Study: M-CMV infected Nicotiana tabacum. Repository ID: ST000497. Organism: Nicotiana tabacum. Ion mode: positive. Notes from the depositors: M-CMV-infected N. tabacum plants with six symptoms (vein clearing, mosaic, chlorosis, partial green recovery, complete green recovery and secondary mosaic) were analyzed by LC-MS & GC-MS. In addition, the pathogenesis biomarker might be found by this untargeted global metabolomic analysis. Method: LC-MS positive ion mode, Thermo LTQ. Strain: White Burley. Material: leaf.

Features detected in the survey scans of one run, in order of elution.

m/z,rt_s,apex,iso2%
365.6,351,1.9e4,-
931.5,351,1.9e4,-
930.2,351,1.9e4,-
921.9,351,1.6e4,-
829.6,351,1.4e4,-
970.7,351,1.4e4,-
831.6,351,1.2e4,-
906.9,351,3.2e4,-
936.1,351,3.1e4,-
859.7,351,2.4e4,-
883.5,351,2.2e4,-
160.3,351,1.8e4,-
364.4,351,1.7e4,-
918.7,351,1.7e4,-
94.1,351,1.5e4,-
320.3,351,1.4e4,-
992.3,351,1.2e4,-
226.3,351,1.2e4,-
228.2,351,1.1e4,-
122.8,352,4.7e4,-
740.6,352,2.6e4,-
742.6,352,2.1e4,-
794.7,352,1.7e4,-
798.9,352,1.7e4,-
927.7,352,1.4e4,-
621.6,352,1.4e4,-
363.3,352,1.3e4,-
982.8,352,1.2e4,-
360.3,352,5.3e4,-
813.8,352,4.6e4,-
227.0,352,3.6e4,-
295.0,352,3.5e4,-
923.9,352,2.8e4,-
934.9,352,2.5e4,-
714.5,352,2.4e4,-
902.8,352,2.1e4,-
819.8,352,1.8e4,-
793.0,352,1.4e4,-
322.4,352,1.2e4,-
666.3,352,1.2e4,-
716.6,352,1.2e4,-
120.0,352,1.1e4,-
647.0,352,1.1e4,-
159.0,353,6.1e4,-
905.9,353,5.5e4,-
951.8,353,3.9e4,-
322.6,353,2.4e4,-
192.2,353,2.3e4,-
834.0,353,2.2e4,-
118.6,353,2.1e4,-
815.8,353,1.9e4,-
947.7,353,1.9e4,-
769.5,353,1.8e4,-
789.9,353,1.8e4,-
860.7,353,1.6e4,-
823.9,353,1.6e4,-
768.6,353,1.3e4,-
603.8,353,1.3e4,-
365.4,353,1.3e4,-
647.7,353,1.3e4,-
898.2,353,1.3e4,-
946.4,353,1.2e4,-
547.2,353,1.2e4,-
767.6,353,1.2e4,-
979.8,353,1.1e4,-
643.8,354,1.8e4,-
954.0,354,1.6e4,-
995.9,355,2.5e4,-
638.6,355,2.2e4,-
788.8,355,1.4e4,-
892.0,355,1.3e4,-
642.8,355,2.8e4,-
882.1,355,2.5e4,-
444.4,355,1.4e4,-
233.2,355,1.1e4,-
599.4,356,4.7e4,24
767.1,356,1.5e4,-
920.2,356,1.4e4,-
653.7,356,1.3e4,-
869.8,356,4.4e4,-
811.8,356,3.7e4,-
878.7,356,2.4e4,-
551.0,356,2.2e4,-
853.5,356,2.0e4,-
704.8,356,2.0e4,-
891.6,356,1.8e4,-
832.9,356,1.5e4,-
623.8,356,1.3e4,-
160.2,356,1.2e4,-
668.3,357,3.6e4,-
122.5,357,3.6e4,-
806.0,357,2.4e4,-
882.9,357,2.0e4,-
976.6,357,1.6e4,-
151.1,357,1.5e4,-
948.8,357,1.4e4,-
685.7,357,4.4e4,26
686.6,357,1.9e4,-
296.1,357,1.4e4,-
679.6,357,3.0e4,-
